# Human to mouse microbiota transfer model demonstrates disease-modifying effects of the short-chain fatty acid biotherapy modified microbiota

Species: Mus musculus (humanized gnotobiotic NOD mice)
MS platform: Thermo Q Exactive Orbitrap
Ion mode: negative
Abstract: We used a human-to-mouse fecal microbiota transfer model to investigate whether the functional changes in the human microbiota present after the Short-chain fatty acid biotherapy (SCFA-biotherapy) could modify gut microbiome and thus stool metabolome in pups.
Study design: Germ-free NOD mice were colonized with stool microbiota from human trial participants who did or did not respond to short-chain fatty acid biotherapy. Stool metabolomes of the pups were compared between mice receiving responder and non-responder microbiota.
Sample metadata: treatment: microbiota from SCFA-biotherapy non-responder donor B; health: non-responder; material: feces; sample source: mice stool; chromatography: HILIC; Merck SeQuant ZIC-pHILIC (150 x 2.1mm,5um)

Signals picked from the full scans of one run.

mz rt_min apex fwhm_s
169.0981 7.92 3.9e5 72
370.1138 7.92 3.7e5 12
433.1601 7.92 2.7e5 8
165.0442 7.93 1.2e6 8
165.0774 7.93 7.3e5 11
218.0127 7.93 6.7e5 11
178.0732 7.93 5.6e5 13
151.0069 7.93 4.3e5 5
182.0821 7.93 4.2e5 20
607.1289 7.93 3.9e5 30
233.0452 7.93 3.8e5 12
153.0304 7.93 3.7e5 15
305.0706 7.93 3.4e5 15
188.0927 7.95 1.5e6 37
253.1079 7.95 8.1e5 14
282.2518 7.95 7.6e5 25
286.1293 7.95 6.0e5 35
262.0859 7.95 5.2e5 14
173.0929 7.95 5.0e5 21
301.1076 7.95 4.3e5 10
369.1187 7.95 4.1e5 14
331.1506 7.95 3.7e5 39
356.1341 7.95 3.5e5 15
191.0354 7.95 3.5e5 14
318.1088 7.96 1.5e6 15
280.2362 7.96 1.2e6 132
241.2172 7.96 9.6e5 141
322.1412 7.96 7.0e5 29
285.0972 7.96 4.2e5 25
203.0923 7.96 3.3e5 6
163.0398 7.98 1.7e6 12
139.0035 7.98 7.4e5 34
256.2362 7.98 6.9e5 105
554.1397 7.98 6.7e5 15
372.1294 7.98 4.8e5 13
334.0107 7.98 4.8e5 31
201.0227 7.98 4.2e5 7
272.1255 7.98 3.7e5 11
307.0824 7.98 3.5e5 7
291.0491 7.98 3.4e5 16
333.1201 7.99 1.3e6 15
181.0177 7.99 1.3e6 11
267.1459 7.99 7.7e5 25
283.2644 7.99 7.2e5 94
358.1980 7.99 6.4e5 30
343.1506 7.99 4.3e5 55
121.0584 7.99 3.4e5 13
331.1015 7.99 2.9e5 6
222.0439 8.01 2.8e6 19
165.9999 8.01 1.5e6 25
437.1559 8.01 4.7e5 5
326.0882 8.01 4.2e5 28
298.1294 8.01 4.2e5 13
278.0675 8.01 4.0e5 22
164.0352 8.01 3.7e5 9
739.4963 8.01 3.6e5 52
187.0803 8.01 3.3e5 22
313.1411 8.01 3.2e5 7
316.0826 8.02 9.4e5 14
329.1829 8.02 8.2e5 23
190.0278 8.02 7.4e5 14
225.0073 8.02 7.0e5 21
238.0353 8.02 6.2e5 13
282.0286 8.02 4.2e5 5
332.1216 8.04 8.0e5 19
384.1295 8.04 5.0e5 60
297.5633 8.04 4.3e5 15
334.0599 8.04 2.8e5 6
227.0928 8.04 2.7e5 12
144.0452 8.05 2.0e6 12
227.2015 8.05 6.9e5 115
266.0897 8.05 6.2e5 14
381.1916 8.05 5.0e5 24
116.0503 8.05 3.9e5 10
325.1401 8.05 3.9e5 10
373.1131 8.05 3.8e5 36
345.0985 8.05 3.5e5 20
248.0926 8.05 3.4e5 22
368.0995 8.05 2.9e5 12
131.0373 8.07 6.4e5 10
221.0125 8.07 5.7e5 15
351.1814 8.07 4.3e5 17
293.0667 8.07 4.0e5 4
337.1399 8.07 3.5e5 17
316.1012 8.07 3.4e5 11
372.1290 8.07 3.1e5 7
320.1139 8.07 2.9e5 15
226.1085 8.07 2.7e5 10
212.0328 8.08 2.1e6 14
311.1040 8.08 8.4e5 25
595.1297 8.08 7.4e5 25
259.0278 8.08 3.1e5 22
214.0719 8.10 2.0e6 54
147.0654 8.10 1.4e6 29
190.0690 8.10 1.4e6 14
318.1668 8.10 9.5e5 39
285.1291 8.10 8.4e5 29
333.0280 8.10 7.8e5 20
152.9862 8.10 7.2e5 11
133.0582 8.10 7.1e5 11
210.0159 8.10 6.6e5 48
218.0750 8.10 5.4e5 11
344.1822 8.10 4.6e5 25
211.0081 8.10 4.5e5 40
398.1695 8.10 4.1e5 20
223.0722 8.10 3.7e5 49
166.5017 8.10 3.0e5 15
209.0021 8.10 2.7e5 9
130.0871 8.11 9.4e5 31
251.0230 8.11 6.3e5 20
118.9806 8.11 4.1e5 5
304.1034 8.11 2.7e5 9
245.0124 8.13 7.2e5 13
185.0565 8.13 4.8e5 21
217.0909 8.13 4.6e5 32
254.0504 8.13 3.5e5 13
219.0510 8.13 2.6e5 10
258.1452 8.14 2.2e6 58
728.1507 8.14 5.4e5 15
258.0623 8.14 4.9e5 15
205.0351 8.14 4.2e5 14
339.1811 8.14 3.5e5 15
392.0985 8.14 3.4e5 15
375.1560 8.14 3.4e5 5
215.0925 8.14 2.6e5 5
175.0246 8.16 2.3e6 15
123.9019 8.16 1.4e6 153
297.0613 8.16 1.2e6 28
403.1253 8.16 1.1e6 37
226.0911 8.16 8.4e5 36
295.1298 8.16 7.9e5 89
363.5720 8.16 5.7e5 15
520.2116 8.16 5.6e5 26
111.0198 8.16 3.8e5 9
168.0301 8.16 3.6e5 31
599.1521 8.16 3.6e5 22
327.0884 8.16 3.1e5 16
150.0558 8.16 2.8e5 8
311.1248 8.17 2.5e6 26
166.0536 8.17 1.0e6 19
288.0812 8.17 8.1e5 34
162.0558 8.17 8.1e5 17
232.0470 8.17 6.6e5 12
227.0672 8.17 5.7e5 21
378.1666 8.17 3.6e5 11
360.1035 8.17 3.2e5 7
262.1299 8.17 2.7e5 11
675.3889 8.19 1.3e6 24
201.0879 8.19 6.8e5 53
302.0340 8.19 3.7e5 9
247.0609 8.20 5.9e5 14
180.0301 8.20 5.9e5 16
339.0718 8.20 4.5e5 43
202.0719 8.22 2.0e6 44
359.0967 8.22 1.4e6 24
169.0617 8.22 8.9e5 12
439.1712 8.22 8.4e5 33
254.1148 8.22 8.0e5 16
218.0128 8.22 7.5e5 12
237.0989 8.22 4.8e5 21
405.2503 8.22 3.5e5 6
442.1948 8.22 3.0e5 9
301.0924 8.23 1.9e6 25
405.2018 8.23 1.3e6 20
211.0280 8.23 1.2e6 13
216.0598 8.23 6.9e5 28
215.1036 8.23 4.4e5 26
275.0925 8.23 4.2e5 22
152.0716 8.23 3.8e5 15
162.0229 8.23 3.6e5 21
127.0035 8.23 3.4e5 10
309.0614 8.23 2.8e5 6
857.8978 8.23 2.7e5 5
222.1247 8.25 5.9e5 25
399.0828 8.25 4.3e5 9
109.0293 8.25 3.6e5 23
375.1779 8.25 3.5e5 9
205.0175 8.25 3.2e5 9
145.0141 8.26 2.3e6 12
115.0400 8.26 1.3e6 28
278.1148 8.26 1.1e6 35
161.0595 8.26 5.9e5 13
251.1129 8.26 3.5e5 8
368.0996 8.26 2.6e5 11
161.0346 8.28 4.7e5 12
979.9623 8.28 4.3e5 21
186.0409 8.28 3.9e5 17
197.0564 8.28 3.5e5 33
380.1345 8.28 3.1e5 19
398.1412 8.28 3.1e5 32
135.0449 8.28 3.0e5 8
87.0084 8.30 2.1e6 18
209.0453 8.30 1.5e6 21
167.0347 8.30 1.2e6 20
258.9610 8.30 7.6e5 12
260.9589 8.30 7.4e5 14
371.0617 8.30 6.7e5 20
152.0352 8.30 3.7e5 30
334.1394 8.30 3.4e5 22
172.0469 8.30 3.1e5 15
